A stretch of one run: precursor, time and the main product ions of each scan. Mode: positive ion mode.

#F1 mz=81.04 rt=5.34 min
(53.9978, 39)|(54.0343, 100)

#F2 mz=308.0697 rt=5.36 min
(54.0342, 1)|(65.0387, 5)|(67.0420, 2)|(82.0526, 4)|(94.0521, 2)|(94.0649, 2)|(95.0599, 1)|(104.0491, 1)|
(108.0441, 3)|(110.0477, 7)|(134.0594, 2)|(156.0103, 1)|(184.0874, 1)|(196.0875, 1)|(198.0216, 4)|(200.0806, 1)|
(214.0163, 3)|(242.0933, 3)|(250.0629, 100)|(251.0675, 14)|(252.0608, 5)|(265.1159, 2)|(266.0603, 1)|(292.0731, 87)|
(293.0793, 14)|(294.0706, 4)|(308.0691, 14)

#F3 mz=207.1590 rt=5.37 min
(55.0543, 17)|(57.0701, 27)|(64.0112, 3)|(83.0607, 5)|(89.0595, 100)|(101.0964, 12)|(107.0698, 5)|(124.0434, 5)|
(124.0867, 7)|(133.0858, 13)|(151.0959, 14)|(165.1130, 7)

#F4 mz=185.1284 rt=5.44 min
(68.0497, 1)|(69.0335, 7)|(70.0650, 17)|(98.0601, 59)|(100.0753, 5)|(125.1074, 17)|(126.0915, 100)|(143.1185, 10)|
(185.1288, 23)

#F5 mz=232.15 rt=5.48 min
(85.0287, 100)|(93.8938, 4)|(96.8827, 5)|(98.0942, 4)|(173.0814, 18)|(184.0871, 5)|(232.1532, 38)

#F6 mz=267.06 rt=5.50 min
(65.0387, 1)|(67.0419, 3)|(80.0131, 1)|(84.0444, 3)|(91.0543, 4)|(92.0446, 4)|(92.0580, 2)|(94.0528, 1)|
(95.0603, 11)|(96.0443, 3)|(96.0577, 1)|(96.0635, 9)|(98.9839, 100)|(108.0442, 2)|(109.0472, 2)|(116.9946, 3)|
(124.0395, 4)|(125.0427, 3)|(130.0502, 3)|(140.0099, 1)|(141.0115, 2)|(156.0112, 1)|(157.0141, 2)|(169.0726, 3)|
(185.0909, 2)|(201.0862, 4)|(250.0630, 1)|(267.0624, 12)

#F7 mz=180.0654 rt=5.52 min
(51.0231, 2)|(53.0390, 20)|(56.9652, 18)|(81.0336, 1)|(95.0493, 6)|(105.0335, 100)|(180.0654, 1)

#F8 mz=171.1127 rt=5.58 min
(55.0543, 2)|(57.0575, 10)|(68.0497, 1)|(72.0446, 10)|(81.0447, 1)|(83.0858, 2)|(84.0444, 7)|(84.0811, 9)|
(89.0707, 5)|(95.0601, 1)|(97.0757, 1)|(98.0961, 1)|(108.0804, 8)|(110.0838, 1)|(111.0565, 1)|(111.0920, 1)|
(112.0758, 1)|(114.0923, 1)|(125.1078, 100)|(126.0917, 2)|(130.0502, 5)|(130.0854, 2)|(142.0850, 1)|(154.0867, 2)|
(171.1135, 74)

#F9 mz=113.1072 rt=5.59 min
(53.0389, 2)|(56.0498, 2)|(58.0656, 8)|(68.0497, 2)|(69.0531, 1)|(70.0650, 100)|(72.0810, 3)|(79.0538, 2)|
(80.0498, 1)|(81.0572, 5)|(94.0649, 1)|(95.0601, 15)|(96.0639, 8)|(96.0809, 50)|(113.1068, 29)

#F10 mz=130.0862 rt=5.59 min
(56.0498, 1)|(57.0700, 2)|(58.0655, 17)|(67.0544, 4)|(69.0700, 2)|(70.0649, 2)|(71.0492, 3)|(73.0283, 8)|
(84.0444, 3)|(84.0810, 49)|(94.0649, 4)|(95.0487, 2)|(97.0521, 2)|(112.0757, 100)|(113.8914, 2)|(130.0867, 48)

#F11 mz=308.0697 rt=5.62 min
(53.0389, 5)|(54.0344, 8)|(65.0388, 41)|(67.0420, 16)|(81.0448, 12)|(82.0527, 45)|(92.0497, 7)|(93.0335, 11)|
(93.0572, 7)|(94.0529, 15)|(94.0651, 15)|(95.0603, 8)|(98.9841, 7)|(104.0490, 9)|(108.0443, 29)|(109.0398, 7)|
(110.0477, 66)|(111.0556, 9)|(134.0595, 16)|(150.0552, 8)|(166.0507, 5)|(168.0679, 5)|(196.0858, 8)|(198.0218, 39)|
(200.0807, 13)|(214.0160, 23)|(242.0934, 30)|(308.0693, 100)

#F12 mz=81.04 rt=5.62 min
(53.9979, 31)|(54.0343, 100)|(61.9642, 2)

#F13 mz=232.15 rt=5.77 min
(60.0810, 5)|(69.9045, 2)|(85.0287, 100)|(173.0815, 11)|(232.1533, 35)

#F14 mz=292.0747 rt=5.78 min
(53.0027, 1)|(53.0389, 1)|(65.0389, 66)|(67.0416, 34)|(80.0491, 6)|(92.0498, 9)|(93.0336, 16)|(93.0572, 4)|
(94.0521, 31)|(95.0602, 26)|(96.0443, 5)|(106.0650, 1)|(108.0444, 38)|(110.0597, 2)|(134.0596, 36)|(136.0755, 1)|
(150.0549, 4)|(156.0112, 2)|(156.0685, 1)|(157.0067, 4)|(167.0599, 6)|(168.0679, 1)|(183.0802, 8)|(184.0868, 17)|
(185.0718, 5)|(198.0220, 66)|(226.0980, 32)|(292.0733, 100)

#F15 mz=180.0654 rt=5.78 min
(51.0231, 4)|(53.0390, 19)|(56.9652, 12)|(77.0385, 1)|(81.0336, 1)|(95.0495, 4)|(105.0334, 100)|(180.0654, 1)

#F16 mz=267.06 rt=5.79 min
(67.0419, 2)|(80.0131, 2)|(84.0444, 5)|(91.0420, 3)|(91.0543, 4)|(92.0447, 3)|(94.0530, 5)|(95.0557, 3)|
(95.0604, 14)|(96.0443, 3)|(96.0638, 9)|(97.0476, 3)|(98.9840, 100)|(108.0442, 3)|(109.0472, 3)|(116.9947, 5)|
(124.0395, 5)|(125.0432, 5)|(130.0502, 2)|(132.0536, 3)|(156.0112, 2)|(169.0714, 4)|(173.0102, 2)|(184.0824, 2)|
(185.0886, 2)|(201.0863, 6)|(250.0593, 3)|(267.0633, 15)

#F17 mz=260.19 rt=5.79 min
(57.0337, 3)|(60.0810, 4)|(62.0611, 2)|(71.0856, 3)|(74.0964, 3)|(80.0349, 2)|(85.0286, 100)|(201.1129, 23)|
(241.1461, 3)|(260.1866, 42)

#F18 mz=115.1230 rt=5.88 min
(55.0544, 38)|(57.0575, 7)|(72.0805, 100)|(74.0965, 17)|(98.0961, 6)|(115.1233, 5)

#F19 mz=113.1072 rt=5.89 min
(53.0389, 2)|(55.0543, 1)|(56.0498, 2)|(58.0652, 8)|(68.0497, 5)|(70.0651, 100)|(72.0810, 2)|(79.0538, 2)|
(80.0491, 2)|(81.0572, 6)|(95.0603, 10)|(96.0639, 10)|(96.0810, 50)|(113.1070, 28)

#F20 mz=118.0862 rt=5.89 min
(53.0027, 1)|(55.0547, 1)|(58.0656, 100)|(76.0759, 34)|(100.0754, 24)|(118.0858, 10)

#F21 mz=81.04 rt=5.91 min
(53.9978, 36)|(54.0343, 100)

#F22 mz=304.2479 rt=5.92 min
(53.0024, 6)|(55.0544, 9)|(57.0701, 1)|(69.0700, 67)|(71.0492, 2)|(83.0858, 3)|(85.0289, 7)|(111.1164, 100)|
(130.0657, 3)|(199.1683, 13)

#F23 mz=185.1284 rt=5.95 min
(69.0335, 5)|(70.0649, 15)|(97.0766, 1)|(98.0601, 55)|(100.0754, 6)|(125.1075, 17)|(126.0915, 100)|(141.1387, 2)|
(143.1186, 9)|(185.1287, 24)

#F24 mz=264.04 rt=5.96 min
(50.0155, 2)|(52.9288, 2)|(65.0387, 3)|(67.0419, 48)|(73.0170, 2)|(76.0305, 20)|(91.0181, 3)|(94.0527, 100)|
(108.0443, 4)|(114.0345, 3)|(132.1156, 3)|(156.0112, 3)|(156.8371, 3)|(168.0680, 7)|(169.0769, 13)|(197.9586, 3)|
(202.0740, 5)|(264.0428, 29)

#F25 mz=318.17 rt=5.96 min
(55.0545, 12)|(57.0337, 6)|(58.0655, 2)|(60.0811, 17)|(67.0544, 2)|(69.0699, 9)|(83.0852, 14)|(84.0810, 4)|
(85.0287, 100)|(91.0543, 2)|(93.0700, 6)|(111.0809, 4)|(128.0617, 2)|(139.0750, 5)|(144.1013, 5)|(157.0851, 15)|
(165.0708, 1)|(171.0796, 2)|(175.0965, 44)|(181.0641, 1)|(195.0792, 1)|(199.0754, 6)|(241.1071, 2)|(241.1426, 1)|
(259.1159, 20)|(268.1348, 1)|(284.1655, 1)|(301.1667, 6)

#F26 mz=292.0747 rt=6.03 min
(65.0389, 64)|(67.0416, 33)|(79.0538, 2)|(80.0491, 4)|(92.0497, 8)|(93.0336, 16)|(93.0445, 4)|(93.0572, 2)|
(94.0529, 31)|(95.0602, 25)|(96.0443, 5)|(106.0650, 2)|(108.0444, 33)|(110.0597, 2)|(134.0596, 42)|(150.0549, 2)|
(156.0112, 4)|(156.0685, 2)|(157.0067, 3)|(162.0649, 3)|(167.0599, 5)|(168.0679, 1)|(183.0797, 7)|(184.0872, 19)|
(185.0695, 6)|(198.0219, 55)|(226.0979, 32)|(292.0732, 100)

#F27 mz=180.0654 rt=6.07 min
(51.0231, 2)|(53.0390, 22)|(56.9651, 11)|(77.0384, 2)|(95.0495, 4)|(105.0333, 100)|(173.0426, 1)

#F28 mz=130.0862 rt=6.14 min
(58.0657, 16)|(67.0544, 6)|(69.0700, 2)|(73.0283, 10)|(74.0964, 2)|(84.0444, 2)|(84.0810, 50)|(94.0649, 6)|
(95.0495, 6)|(110.8547, 2)|(112.0757, 100)|(130.0866, 41)

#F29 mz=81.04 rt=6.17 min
(53.9978, 30)|(54.0343, 100)

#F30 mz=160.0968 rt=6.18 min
(55.0547, 4)|(56.0498, 4)|(59.0494, 3)|(69.0337, 18)|(70.0649, 21)|(72.0805, 3)|(86.0597, 51)|(87.0264, 4)|
(96.0809, 4)|(98.0600, 64)|(98.0961, 15)|(100.0755, 100)|(101.0598, 12)|(114.0380, 9)|(124.0762, 5)|(142.0866, 58)|
(160.0968, 41)

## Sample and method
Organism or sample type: Homo sapiens
Acquired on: Q Exactive
Material: urine
Smoking: NonSmoker
Method: pHILIC, Q Exactive, positive mode MS/MS
Extract: chloroform/methanol/water (1:3:1)
Clinical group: resistant hypertension patients
Title: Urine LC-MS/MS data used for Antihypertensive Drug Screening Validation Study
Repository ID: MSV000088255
